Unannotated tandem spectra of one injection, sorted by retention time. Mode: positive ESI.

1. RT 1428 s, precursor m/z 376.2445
strong (>30%): 303.1906 302.1808 293.1883 292.1988 209.1251 123.0230

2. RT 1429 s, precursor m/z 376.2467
strong (>30%): 358.2520 302.1864 293.1908 292.1960 209.1302

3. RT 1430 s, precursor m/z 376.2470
strong (>30%): 303.2104 302.1910 293.1866
medium (5-30%): 294.2138 292.2001

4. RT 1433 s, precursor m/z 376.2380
strong (>30%): 302.1866 293.1841 292.2003 209.1278
medium (5-30%): 359.2572 275.1846

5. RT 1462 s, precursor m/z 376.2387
strong (>30%): 358.2389 302.1918 293.1857 292.2052 215.1142 209.1238

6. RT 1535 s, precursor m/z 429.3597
strong (>30%): 165.0919
medium (5-30%): 303.2466 219.1394 205.1245 191.1158 166.0958 165.1732 163.1174 149.0951 137.0469 123.1126 95.0863 85.1029 83.0872 69.0724

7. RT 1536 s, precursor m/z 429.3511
strong (>30%): 165.0905
medium (5-30%): 387.3649 219.1407 205.1278 201.1244 191.1086 187.1065 177.0858 166.0896 163.1180 139.0845 95.0872 85.1046 83.0855

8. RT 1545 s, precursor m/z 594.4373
strong (>30%): 300.2012 299.2030 175.0754
medium (5-30%): 297.1895 281.1825 243.1339 231.1249 229.1267 217.1266 215.1078 203.1067 201.0880 191.1090 189.0934 163.0709 157.0672 123.1161 109.1004

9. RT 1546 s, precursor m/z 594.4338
strong (>30%): 299.1982
medium (5-30%): 300.2025 282.1907 281.1901 243.1339 229.1259 217.1194 215.1117 203.1128 191.1082 189.0897 177.0912 175.0757 163.0742 157.0583 123.1184 109.0982 69.0689

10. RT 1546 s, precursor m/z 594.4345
strong (>30%): 299.2003
medium (5-30%): 300.1998 281.1872 244.1440 243.1370 229.1215 217.1222 215.1124 203.1055 201.0903 191.1113 189.0913 187.0747 177.0918 175.0787 163.0755 157.0687 123.1155

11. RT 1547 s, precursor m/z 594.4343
strong (>30%): 299.2011 175.0772
medium (5-30%): 300.2127 297.1866 281.1890 243.1351 230.1273 229.1226 215.1086 191.1136 189.0954 187.0739 177.0897 163.0742 137.0587 123.1173 109.1012 69.0685

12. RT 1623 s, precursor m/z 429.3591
strong (>30%): 165.0901
medium (5-30%): 411.3929 275.1999 233.1514 219.1399 205.1231 191.1052 178.0924 177.0848 166.0954 164.0788 163.1109 149.0919 139.0768 121.1005 85.1061 81.0639 71.0861

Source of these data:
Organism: Eremophila duttonii
Acquired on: micrOTOF-Q II
Preparation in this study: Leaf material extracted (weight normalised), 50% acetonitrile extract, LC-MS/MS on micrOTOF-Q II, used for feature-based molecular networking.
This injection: phylogenetic clade: h; material: leaf extract; setting: eremean
Title: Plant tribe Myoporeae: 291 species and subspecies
